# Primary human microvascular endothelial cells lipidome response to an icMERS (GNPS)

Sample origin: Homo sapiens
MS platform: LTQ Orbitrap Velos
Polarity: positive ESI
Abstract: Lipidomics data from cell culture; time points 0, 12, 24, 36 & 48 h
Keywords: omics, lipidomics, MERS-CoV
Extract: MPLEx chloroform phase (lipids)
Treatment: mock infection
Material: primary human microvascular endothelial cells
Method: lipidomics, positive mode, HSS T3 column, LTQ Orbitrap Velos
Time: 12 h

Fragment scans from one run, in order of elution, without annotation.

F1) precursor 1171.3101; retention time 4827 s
{"peaks": [[501.3501, 51], [610.6495, 42], [649.7948, 61], [1037.2634, 92], [1042.4016, 38], [1074.1777, 54], [1087.0707, 69], [1110.4425, 37], [1114.5754, 36], [1122.5673, 42], [1126.9697, 63], [1131.1619, 42], [1153.4338, 92], [1154.0449, 100]]}

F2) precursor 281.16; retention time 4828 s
{"peaks": [[98.9783, 9], [115.8511, 11], [149.0231, 87], [150.0264, 100], [151.0276, 72], [174.0375, 11], [241.9905, 15], [264.2397, 16]]}

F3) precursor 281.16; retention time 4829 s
{"peaks": [[149.0285, 10], [149.9939, 9], [151.0594, 18], [166.9885, 2], [179.2155, 2], [182.2125, 2], [205.0463, 19], [206.1008, 49], [207.1880, 100], [235.2201, 2], [245.2191, 3], [263.2390, 17]]}

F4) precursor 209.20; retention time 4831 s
{"peaks": [[100.1331, 3], [139.1550, 9], [149.0329, 100], [167.0687, 48], [190.9977, 77]]}

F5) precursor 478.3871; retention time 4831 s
{"peaks": [[102.1273, 14], [167.9930, 17], [182.0639, 2], [186.1523, 3], [245.8898, 3], [263.9004, 8], [304.9034, 24], [322.9142, 20], [325.3622, 3], [360.8388, 30], [362.8659, 3], [364.7142, 3], [418.8593, 4], [419.8512, 100]]}

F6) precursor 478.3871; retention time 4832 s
{"peaks": [[167.9627, 12], [293.2211, 13], [336.1459, 10], [343.3769, 18], [361.1794, 17], [391.2849, 27], [419.1645, 56], [420.4969, 37], [421.2122, 14], [448.2713, 15], [459.5545, 19], [460.3373, 66], [461.2283, 100], [462.2724, 12]]}

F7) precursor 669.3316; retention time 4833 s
{"peaks": [[277.3206, 9], [283.2603, 3], [295.3661, 77], [340.0613, 40], [436.1775, 5], [437.0957, 3], [534.9549, 3], [550.8495, 13], [552.5433, 23], [593.4802, 2], [609.5302, 3], [650.3991, 6], [651.4758, 27], [652.2933, 100]]}

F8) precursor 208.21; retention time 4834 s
{"peaks": [[100.1115, 100]]}

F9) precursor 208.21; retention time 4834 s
{"peaks": [[103.0056, 10], [130.1415, 4], [138.9485, 34], [149.0399, 69], [166.1663, 15], [167.0212, 100], [180.8592, 6], [191.1372, 50]]}

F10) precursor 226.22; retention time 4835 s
{"peaks": [[58.0305, 25], [123.1633, 13], [138.0922, 7], [140.1247, 17], [152.9888, 6], [169.2080, 33], [180.1576, 82], [184.1763, 5], [185.0758, 28], [186.1131, 13], [191.1034, 6], [198.1834, 10], [208.2130, 100], [209.1841, 55]]}

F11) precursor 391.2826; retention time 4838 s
{"peaks": [[113.1142, 32], [149.0388, 100], [167.0571, 19], [261.0233, 17], [279.1573, 90]]}

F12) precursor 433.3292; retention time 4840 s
{"peaks": [[85.1120, 46], [99.0887, 21], [141.0936, 74], [149.0260, 21], [275.0715, 100], [287.9015, 4], [289.0937, 100], [293.1998, 26], [307.0914, 35], [319.0307, 3], [320.9944, 8], [397.3398, 3], [415.5025, 7], [416.3918, 5]]}

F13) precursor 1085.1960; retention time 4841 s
{"peaks": [[290.1136, 4], [418.0947, 4], [449.5069, 6], [741.4324, 3], [820.0193, 3], [831.0114, 4], [833.6235, 6], [843.0474, 4], [901.6544, 3], [983.0240, 3], [992.7210, 5], [1066.6927, 10], [1067.3779, 22], [1068.2178, 100]]}

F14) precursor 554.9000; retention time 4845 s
{"peaks": [[270.3213, 4], [297.3543, 3], [298.2864, 3], [323.1790, 3], [354.4202, 3], [479.0935, 2], [494.4400, 2], [495.2033, 3], [496.5010, 2], [497.2035, 2], [536.4895, 21], [537.7586, 100], [539.0712, 3]]}

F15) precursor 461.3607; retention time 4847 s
{"peaks": [[83.1062, 11], [141.0977, 92], [149.0695, 10], [155.1286, 68], [167.1512, 2], [289.1408, 89], [303.1357, 100], [307.1742, 50], [321.2735, 31], [401.3355, 2], [403.2411, 4], [443.3934, 8], [444.2951, 3]]}

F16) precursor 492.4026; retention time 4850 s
{"peaks": [[179.9478, 13], [271.0084, 10], [379.8598, 18], [407.2039, 11], [414.3483, 13], [432.1228, 18], [433.4706, 11], [434.3676, 20], [437.3149, 9], [447.2931, 63], [474.3628, 100], [475.3184, 58], [475.9410, 13], [484.1950, 14]]}

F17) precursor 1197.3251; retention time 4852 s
{"peaks": [[294.7731, 2], [697.6582, 2], [867.5394, 3], [913.2782, 3], [980.1732, 2], [1085.1809, 2], [1119.9313, 6], [1139.4535, 9], [1157.6161, 3], [1161.4053, 3], [1165.7659, 3], [1179.3717, 10], [1180.4796, 21], [1197.3202, 100]]}

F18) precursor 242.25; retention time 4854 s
{"peaks": [[143.1231, 50], [156.1995, 6], [169.1957, 3], [182.0704, 65], [183.0125, 15], [184.2077, 100], [197.1436, 3], [200.0833, 7], [201.0990, 3], [225.1213, 17]]}

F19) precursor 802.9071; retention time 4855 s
{"peaks": [[802.5493, 1], [802.6149, 1], [802.9082, 100], [803.1397, 1], [803.2013, 1], [803.2693, 1], [803.3386, 1], [803.4070, 1]]}

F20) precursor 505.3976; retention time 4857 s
{"peaks": [[264.7842, 26], [307.0887, 19], [368.3201, 17], [371.2617, 16], [406.4744, 14], [420.1250, 23], [421.4315, 20], [428.3360, 18], [434.2568, 23], [445.2968, 33], [446.2715, 24], [447.5136, 30], [487.4896, 100], [488.4310, 68]]}

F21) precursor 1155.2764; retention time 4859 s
{"peaks": [[414.3830, 9], [530.8805, 18], [541.2590, 11], [560.4230, 13], [884.8459, 10], [973.1044, 15], [991.9378, 13], [992.7693, 8], [1026.1174, 8], [1117.5211, 16], [1119.4137, 14], [1136.6165, 13], [1137.6124, 43], [1138.3494, 100]]}

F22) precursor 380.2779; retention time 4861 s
{"peaks": [[149.1127, 13], [169.2089, 14], [278.9531, 13], [281.0278, 17], [288.8871, 24], [296.1376, 17], [313.0650, 12], [320.3333, 28], [321.2187, 39], [324.2701, 26], [336.3075, 13], [345.3704, 34], [362.2492, 100], [363.2738, 56]]}

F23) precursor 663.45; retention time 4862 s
{"peaks": [[439.2028, 6], [495.2638, 75], [551.3267, 100], [607.3889, 49], [663.4493, 9]]}

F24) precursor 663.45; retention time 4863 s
{"peaks": [[551.3329, 15], [607.3854, 100], [646.7762, 14]]}

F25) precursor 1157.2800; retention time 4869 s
{"peaks": [[765.7164, 50], [807.5045, 37], [857.9615, 37], [919.6602, 75], [927.9717, 83], [933.3630, 63], [985.4920, 100], [1005.2211, 67], [1072.1449, 47], [1098.3059, 45], [1110.3893, 40], [1111.4651, 78], [1139.3230, 84], [1140.1299, 38]]}

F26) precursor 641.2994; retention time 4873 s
{"peaks": [[167.1218, 3], [249.1544, 4], [264.2388, 2], [267.2395, 50], [340.0248, 16], [462.1618, 2], [524.6217, 5], [544.8872, 2], [553.1898, 4], [567.1340, 2], [583.5620, 4], [622.4307, 8], [623.7437, 37], [624.4310, 100]]}

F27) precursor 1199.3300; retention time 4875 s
{"peaks": [[468.5696, 33], [585.2840, 27], [849.1749, 27], [959.0252, 42], [1069.1276, 25], [1070.3513, 28], [1085.4191, 23], [1126.8978, 35], [1155.1721, 58], [1162.2333, 23], [1163.3247, 24], [1164.4391, 35], [1181.6858, 100], [1182.5779, 61]]}

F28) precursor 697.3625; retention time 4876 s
{"peaks": [[305.3441, 27], [311.3660, 6], [323.2702, 100], [340.0099, 29], [386.3860, 5], [541.7209, 5], [552.7004, 7], [567.2000, 4], [580.6827, 34], [599.1731, 6], [639.6934, 4], [678.5041, 6], [679.6744, 50], [680.3446, 81]]}

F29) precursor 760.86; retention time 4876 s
{"peaks": [[124.9995, 1], [184.0729, 42], [256.2983, 1], [284.3305, 2], [760.8601, 100]]}

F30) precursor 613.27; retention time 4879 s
{"peaks": [[239.2077, 44], [265.2191, 3], [340.1365, 12], [357.1063, 11], [358.0174, 8], [427.4698, 4], [537.5145, 3], [553.3137, 6], [557.4902, 4], [570.4761, 4], [578.2365, 3], [594.4341, 12], [595.5645, 25], [596.2274, 100]]}

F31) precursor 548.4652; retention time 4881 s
{"peaks": [[179.1292, 12], [311.3613, 17], [366.3271, 9], [382.4172, 10], [417.3846, 7], [437.8152, 8], [461.4922, 8], [473.1728, 10], [489.2623, 16], [490.3339, 100], [513.6160, 10], [530.5547, 95], [531.4760, 73], [532.3971, 17]]}

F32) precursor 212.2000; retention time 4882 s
{"peaks": [[58.0711, 15], [72.0966, 100], [127.0757, 7], [138.1302, 13], [139.9955, 10], [150.1567, 7], [152.0459, 60], [153.1373, 12], [166.1846, 29], [167.1889, 7], [170.1363, 8], [171.0899, 13], [194.1278, 27], [195.0938, 22]]}

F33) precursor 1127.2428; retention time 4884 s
{"peaks": [[504.2533, 5], [537.9713, 3], [785.8242, 3], [815.9723, 5], [844.9391, 3], [945.1234, 4], [1067.9613, 3], [1071.2222, 4], [1085.1140, 5], [1089.4950, 4], [1092.4910, 9], [1109.1719, 32], [1110.2854, 100], [1111.1948, 3]]}

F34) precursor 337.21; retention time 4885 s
{"peaks": [[149.1652, 9], [155.1326, 5], [252.3094, 5], [261.2606, 10], [263.2409, 7], [268.1876, 8], [277.1339, 16], [278.3214, 12], [283.3315, 7], [295.2839, 6], [296.2743, 7], [302.0623, 16], [319.3545, 100], [320.3884, 21]]}

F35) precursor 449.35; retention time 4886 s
{"peaks": [[83.0375, 3], [85.1037, 47], [99.0864, 27], [141.1225, 100], [149.1267, 10], [150.1150, 4], [289.1554, 36], [290.2604, 92], [291.1617, 92], [308.0964, 37], [309.2967, 49], [389.1754, 3], [431.3689, 15], [432.2689, 12]]}

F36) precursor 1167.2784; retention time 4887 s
{"peaks": [[533.4490, 44], [633.2430, 33], [884.0149, 21], [898.3030, 23], [908.9888, 30], [1017.6011, 41], [1107.9241, 29], [1109.7588, 33], [1111.1177, 30], [1131.4207, 69], [1132.3831, 45], [1139.5129, 40], [1149.4033, 100], [1150.3505, 65]]}

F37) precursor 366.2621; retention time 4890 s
{"peaks": [[159.0963, 10], [209.1863, 8], [255.2540, 9], [305.7180, 10], [306.3187, 14], [308.2910, 15], [309.1065, 83], [321.3699, 19], [322.2707, 31], [323.2666, 17], [331.2279, 8], [340.2056, 33], [348.3591, 84], [349.4259, 100]]}

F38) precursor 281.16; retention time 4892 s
{"peaks": [[125.8793, 16], [149.0229, 100], [150.0262, 99], [151.0277, 89], [153.1254, 14], [160.9854, 18]]}

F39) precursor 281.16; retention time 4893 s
{"peaks": [[149.0175, 10], [150.1209, 10], [151.0852, 13], [205.0944, 24], [206.1357, 43], [207.1618, 100], [221.1890, 3], [235.2976, 3], [237.0068, 2], [263.2854, 9], [264.3271, 5]]}

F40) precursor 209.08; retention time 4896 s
{"peaks": [[139.0647, 6], [149.0162, 100], [167.0151, 54], [168.0229, 2], [182.1526, 8], [190.9750, 86]]}

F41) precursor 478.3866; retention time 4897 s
{"peaks": [[94.0100, 3], [102.1274, 11], [103.1301, 4], [123.9287, 3], [167.9935, 15], [191.0411, 2], [245.8898, 4], [263.8991, 6], [304.9025, 29], [322.9139, 26], [360.8376, 43], [418.8563, 5], [419.8510, 100], [437.8666, 3]]}

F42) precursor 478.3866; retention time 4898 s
{"peaks": [[168.0551, 7], [309.0314, 9], [327.2632, 6], [418.2504, 16], [420.2355, 25], [421.1723, 11], [432.7169, 6], [436.9296, 11], [444.3644, 7], [446.3237, 10], [448.9932, 9], [460.4320, 100], [461.4117, 34], [462.1944, 12]]}

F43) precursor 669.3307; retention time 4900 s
{"peaks": [[277.3219, 8], [283.3224, 3], [295.2296, 67], [311.3729, 3], [312.2924, 2], [339.8911, 26], [524.7988, 3], [538.6575, 5], [551.1036, 5], [552.5147, 27], [609.5839, 3], [611.6190, 3], [650.3815, 7], [652.2043, 100]]}

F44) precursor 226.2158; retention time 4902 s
{"peaks": [[58.0716, 23], [72.0905, 24], [138.1630, 21], [141.1709, 32], [155.1387, 23], [166.1448, 88], [167.1726, 24], [169.2148, 53], [180.1255, 94], [184.9892, 27], [192.2099, 26], [193.2264, 17], [208.1435, 100], [209.1577, 63]]}

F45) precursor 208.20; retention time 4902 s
{"peaks": [[182.1914, 100]]}

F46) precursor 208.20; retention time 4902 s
{"peaks": [[131.9970, 7], [139.1849, 26], [147.8784, 8], [152.1120, 15], [167.2067, 26], [168.1725, 18], [176.8255, 7], [182.2155, 100], [190.0819, 18], [191.1401, 46]]}

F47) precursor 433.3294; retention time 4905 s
{"peaks": [[85.1056, 43], [99.1080, 17], [127.1428, 78], [141.1319, 79], [149.0826, 19], [167.1224, 4], [275.1217, 100], [289.0544, 96], [293.1983, 28], [307.1899, 26], [320.8473, 8], [415.3017, 7], [416.2912, 5], [425.4242, 4]]}

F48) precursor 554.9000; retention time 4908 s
{"peaks": [[270.3061, 5], [296.3607, 7], [313.8809, 3], [345.3325, 3], [365.3036, 3], [393.0635, 2], [470.3744, 5], [495.2845, 7], [496.3250, 8], [497.5342, 2], [524.4177, 2], [536.8193, 24], [537.8601, 100], [538.6639, 4]]}

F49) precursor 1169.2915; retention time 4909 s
{"peaks": [[285.1679, 13], [466.4191, 19], [491.4892, 18], [568.6104, 20], [843.1520, 19], [846.6607, 10], [871.1518, 10], [899.6082, 22], [984.1981, 14], [1107.6809, 17], [1123.3776, 13], [1126.5839, 9], [1151.2828, 100], [1152.3427, 75]]}

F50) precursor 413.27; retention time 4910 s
{"peaks": [[129.1409, 4], [189.0070, 8], [270.6970, 4], [301.1997, 100], [302.2117, 17], [313.7665, 6], [326.3341, 5], [353.2660, 17], [355.1501, 10], [367.0618, 8], [372.3863, 5], [395.4094, 36], [396.2793, 10], [397.0791, 5]]}

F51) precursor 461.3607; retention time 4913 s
{"peaks": [[83.1110, 5], [85.1186, 37], [99.1157, 38], [141.1128, 67], [148.9946, 7], [155.1647, 52], [289.1196, 100], [301.8950, 4], [303.1265, 67], [307.1933, 36], [321.1824, 33], [403.2859, 3]]}

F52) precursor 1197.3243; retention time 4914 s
{"peaks": [[370.4337, 23], [789.0389, 12], [942.9244, 14], [1049.8093, 13], [1109.7606, 8], [1140.2278, 20], [1145.4327, 36], [1150.0266, 12], [1160.4310, 12], [1161.5643, 11], [1164.5144, 12], [1179.2561, 100], [1180.3406, 85], [1181.2463, 26]]}

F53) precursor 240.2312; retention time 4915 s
{"peaks": [[100.1060, 83], [123.0694, 12], [141.1877, 21], [154.1796, 18], [164.1925, 37], [166.1833, 19], [180.1583, 71], [181.1062, 100], [182.0598, 91], [183.1716, 8], [198.1276, 14], [207.2094, 16], [208.0383, 11], [222.2430, 41]]}

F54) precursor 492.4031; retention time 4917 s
{"peaks": [[224.1549, 12], [380.3082, 20], [422.4536, 11], [432.2958, 15], [433.3715, 20], [434.3764, 42], [447.3892, 100], [448.4787, 23], [457.4608, 11], [463.8953, 12], [475.4861, 47], [476.5028, 24], [484.4968, 21], [489.4789, 15]]}

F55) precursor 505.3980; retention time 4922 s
{"peaks": [[211.0891, 12], [256.3113, 15], [257.2515, 15], [364.3997, 19], [392.2858, 17], [431.2131, 13], [446.2194, 30], [447.4790, 20], [451.5010, 15], [462.2662, 12], [469.4357, 16], [487.5129, 100], [488.5020, 57], [497.1682, 35]]}

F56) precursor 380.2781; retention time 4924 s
{"peaks": [[123.1500, 20], [243.9472, 19], [245.1703, 18], [292.0925, 20], [293.2132, 31], [293.9802, 42], [320.3846, 36], [321.1299, 48], [321.8842, 31], [324.2337, 24], [345.1469, 21], [353.3616, 18], [362.3283, 100], [363.3990, 60]]}

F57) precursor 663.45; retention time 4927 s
{"peaks": [[551.3204, 13], [607.3611, 100], [646.8129, 9]]}

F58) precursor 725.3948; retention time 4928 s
{"peaks": [[333.3519, 22], [340.0193, 23], [351.3026, 52], [364.3069, 21], [365.3501, 16], [580.7130, 10], [594.8600, 6], [608.6887, 100], [627.6462, 22], [666.5752, 23], [706.8287, 8], [707.7085, 31], [708.5213, 47], [717.0560, 7]]}

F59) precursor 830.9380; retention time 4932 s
{"peaks": [[184.0731, 1], [830.9399, 100]]}

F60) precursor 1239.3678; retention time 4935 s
{"peaks": [[693.4312, 22], [852.8459, 25], [956.0153, 20], [986.9512, 26], [1109.0415, 21], [1155.7776, 22], [1170.1930, 28], [1180.6185, 22], [1187.3621, 40], [1195.2853, 22], [1202.5286, 65], [1209.4862, 84], [1221.1035, 47], [1222.4318, 100]]}

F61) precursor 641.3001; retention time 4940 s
{"peaks": [[165.2082, 3], [249.1932, 4], [267.2594, 73], [283.2259, 3], [340.1050, 26], [482.5783, 4], [522.6756, 3], [524.6222, 3], [553.4705, 4], [607.0212, 5], [622.7857, 19], [623.6826, 32], [624.3187, 100], [632.6842, 3]]}

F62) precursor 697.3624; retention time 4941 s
{"peaks": [[305.1959, 28], [311.3572, 7], [323.2800, 100], [339.9622, 23], [508.0786, 7], [550.6143, 5], [580.6616, 25], [610.5659, 4], [612.4509, 5], [639.4229, 5], [641.3648, 4], [679.4091, 29], [680.4337, 99], [687.7964, 4]]}

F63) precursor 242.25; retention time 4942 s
{"peaks": [[143.1422, 39], [154.1987, 2], [169.0118, 7], [179.2172, 2], [182.0262, 52], [183.0733, 33], [184.1744, 100], [196.1176, 30], [200.1233, 11], [224.1837, 10], [225.1967, 19]]}

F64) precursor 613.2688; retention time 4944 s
{"peaks": [[239.1568, 32], [264.3097, 6], [265.2477, 4], [339.8932, 27], [356.1924, 10], [357.1527, 10], [358.1421, 5], [553.3860, 4], [555.3646, 6], [578.4023, 4], [581.1469, 4], [595.3530, 20], [596.2841, 100], [604.4373, 3]]}

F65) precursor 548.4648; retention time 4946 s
{"peaks": [[237.1870, 14], [293.2067, 13], [376.3025, 34], [404.4244, 15], [417.2773, 22], [475.4472, 31], [484.4477, 14], [488.8121, 16], [490.1938, 86], [491.5476, 15], [530.4489, 100], [531.4402, 96], [532.4088, 29], [541.2024, 22]]}

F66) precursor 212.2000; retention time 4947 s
{"peaks": [[58.0729, 39], [72.1044, 100], [86.0627, 27], [124.0556, 11], [136.1620, 11], [141.1019, 84], [152.1806, 24], [155.0830, 14], [166.1326, 33], [169.1764, 14], [171.1151, 12], [179.1347, 23], [180.1113, 12], [195.2063, 35]]}

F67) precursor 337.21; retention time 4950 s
{"peaks": [[108.0974, 19], [192.9974, 9], [223.9001, 6], [245.2311, 17], [246.2769, 9], [249.2292, 15], [256.3108, 11], [263.1988, 11], [265.3047, 11], [277.2419, 14], [293.1674, 11], [295.3024, 18], [319.3175, 100], [320.1213, 26]]}

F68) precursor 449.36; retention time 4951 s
{"peaks": [[85.1134, 34], [100.0979, 15], [141.1459, 100], [142.1267, 62], [149.0305, 7], [150.0659, 7], [289.0740, 31], [290.1651, 89], [291.1595, 83], [307.2523, 5], [308.2643, 30], [309.2491, 33], [431.3777, 12], [432.2048, 5]]}

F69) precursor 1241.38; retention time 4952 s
{"peaks": [[349.0649, 19], [695.7269, 41], [956.8909, 27], [976.7178, 39], [1018.9163, 51], [1097.5585, 32], [1111.6642, 28], [1142.0813, 30], [1175.7174, 33], [1185.3142, 22], [1196.0781, 20], [1223.2997, 100], [1224.2914, 62], [1233.0464, 38]]}

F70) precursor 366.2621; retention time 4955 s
{"peaks": [[170.2214, 17], [197.0931, 21], [219.2456, 14], [245.2777, 19], [306.2105, 30], [308.1324, 18], [309.1067, 65], [323.6671, 16], [325.0509, 20], [331.3395, 40], [340.0847, 58], [349.3857, 100], [350.0966, 13], [360.0614, 31]]}

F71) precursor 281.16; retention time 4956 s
{"peaks": [[100.1038, 14], [145.8674, 12], [148.8174, 12], [149.0230, 59], [150.0263, 100], [151.0275, 89], [151.0711, 10], [163.0170, 15], [238.7794, 14], [241.9876, 14], [242.8298, 12], [242.8495, 12], [281.1567, 31]]}

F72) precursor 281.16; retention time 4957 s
{"peaks": [[123.1172, 2], [149.0615, 7], [150.0409, 8], [151.0053, 14], [182.1997, 2], [205.0622, 18], [206.0902, 40], [207.1371, 100], [221.2175, 4], [235.2254, 2], [245.2068, 4], [263.2086, 13]]}

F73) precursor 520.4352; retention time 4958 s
{"peaks": [[254.2763, 3], [299.3066, 3], [434.4137, 6], [435.2346, 3], [449.4876, 4], [460.2264, 9], [461.4588, 7], [464.7529, 4], [478.8599, 3], [484.4762, 4], [485.4416, 5], [490.5862, 3], [502.5216, 100], [503.4725, 51]]}

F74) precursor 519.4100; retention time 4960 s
{"peaks": [[277.0280, 28], [365.3564, 33], [379.4172, 22], [393.3332, 32], [403.2021, 22], [445.4236, 25], [461.2659, 39], [462.4766, 33], [483.2325, 27], [490.4967, 23], [501.4289, 100], [502.3952, 78], [503.1440, 52], [513.5763, 53]]}

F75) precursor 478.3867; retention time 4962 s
{"peaks": [[102.1273, 13], [167.9934, 15], [219.0571, 3], [222.2142, 3], [245.8880, 4], [263.8996, 10], [304.9030, 25], [320.6674, 3], [322.9129, 20], [346.1117, 3], [360.8379, 36], [418.8550, 6], [419.8512, 100], [474.9962, 3]]}

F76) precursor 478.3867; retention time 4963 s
{"peaks": [[168.0786, 20], [380.4054, 16], [392.2705, 17], [393.3053, 18], [405.3904, 22], [418.4742, 36], [419.3463, 14], [420.1889, 35], [421.3091, 16], [442.1495, 15], [443.3436, 20], [460.4099, 100], [461.3393, 94], [462.2782, 18]]}

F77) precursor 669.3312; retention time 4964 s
{"peaks": [[277.2918, 13], [295.3349, 73], [340.0402, 34], [436.1155, 12], [440.5283, 3], [465.4469, 3], [477.2874, 5], [534.9144, 3], [550.9440, 6], [552.6787, 42], [565.3716, 4], [651.3019, 27], [652.4161, 100], [660.7984, 8]]}

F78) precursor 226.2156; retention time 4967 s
{"peaks": [[72.0509, 81], [123.1284, 12], [138.1600, 16], [140.0230, 18], [142.1216, 7], [153.1043, 7], [154.1797, 15], [166.0728, 75], [168.1913, 18], [184.9764, 36], [186.0930, 28], [194.1804, 13], [195.1875, 12], [208.0883, 100]]}

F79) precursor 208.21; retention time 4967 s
{"peaks": [[207.1923, 1], [208.1460, 1], [208.1689, 28], [208.2053, 100]]}

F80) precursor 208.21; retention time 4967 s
{"peaks": [[59.0217, 43], [135.1665, 7], [149.1124, 98], [150.1362, 21], [163.0710, 12], [167.1279, 80], [190.8817, 100]]}

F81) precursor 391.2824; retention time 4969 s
{"peaks": [[71.0533, 12], [113.0654, 32], [149.0255, 100], [166.9917, 20], [261.0607, 15], [279.1512, 92]]}

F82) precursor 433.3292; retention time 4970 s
{"peaks": [[85.0792, 47], [99.1155, 16], [141.1341, 92], [148.9878, 19], [167.1454, 3], [275.0861, 99], [289.0044, 100], [293.2360, 25], [307.1536, 25], [320.9885, 4], [322.9740, 6], [415.3132, 7], [416.3010, 6]]}

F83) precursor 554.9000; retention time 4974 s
{"peaks": [[270.2967, 5], [313.0281, 2], [470.2799, 3], [495.4408, 4], [496.4695, 3], [497.4016, 3], [536.5841, 15], [537.7883, 100], [538.5104, 5]]}

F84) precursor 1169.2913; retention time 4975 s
{"peaks": [[412.4847, 42], [485.2795, 38], [603.3602, 23], [945.9431, 30], [951.0555, 25], [961.6299, 37], [1016.3760, 43], [1052.0554, 27], [1067.2178, 38], [1083.5049, 36], [1116.7042, 46], [1123.3654, 25], [1152.2925, 91], [1153.2684, 100]]}

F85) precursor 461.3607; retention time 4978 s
{"peaks": [[85.1176, 40], [99.1111, 42], [113.1309, 7], [141.0933, 76], [149.0110, 13], [167.0762, 5], [289.1324, 100], [303.1076, 90], [307.2082, 42], [321.1814, 27], [401.1812, 2], [443.3750, 5]]}

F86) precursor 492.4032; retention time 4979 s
{"peaks": [[270.2981, 17], [307.1562, 25], [340.2814, 21], [390.1491, 15], [391.3782, 28], [433.0514, 14], [434.3765, 36], [436.3277, 27], [437.3024, 18], [447.4546, 100], [448.4383, 29], [474.2946, 75], [475.3434, 61], [484.2344, 34]]}

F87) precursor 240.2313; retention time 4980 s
{"peaks": [[100.1323, 78], [123.1471, 8], [134.1491, 8], [141.1003, 9], [151.1200, 15], [166.1669, 17], [180.2014, 66], [181.1569, 100], [181.9348, 66], [194.2329, 63], [197.1914, 9], [222.1965, 26], [223.2478, 60], [224.1275, 7]]}

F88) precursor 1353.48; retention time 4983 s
{"peaks": [[1318.4597, 3], [1335.8569, 18], [1336.6082, 100], [1353.4948, 41]]}

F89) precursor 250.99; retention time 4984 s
{"peaks": [[109.1127, 6], [111.1490, 5], [132.9895, 5], [140.0650, 6], [149.1102, 4], [175.1612, 24], [177.0763, 6], [181.2087, 9], [189.0439, 6], [191.1348, 13], [194.1939, 4], [195.2203, 7], [215.2563, 12], [233.2621, 100]]}

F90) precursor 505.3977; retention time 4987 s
{"peaks": [[217.2260, 17], [239.1192, 10], [381.0966, 10], [405.4946, 9], [417.3019, 16], [445.0954, 18], [446.1638, 11], [449.2981, 10], [463.4151, 9], [469.3433, 12], [478.5813, 8], [487.5085, 100], [488.4074, 61], [496.9345, 22]]}

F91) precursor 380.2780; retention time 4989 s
{"peaks": [[123.0765, 10], [179.1690, 14], [205.1364, 10], [257.2556, 11], [294.8673, 16], [307.2690, 11], [317.2307, 11], [320.1528, 26], [321.2188, 27], [321.9506, 10], [323.2275, 24], [324.1533, 24], [362.2659, 100], [363.3705, 48]]}
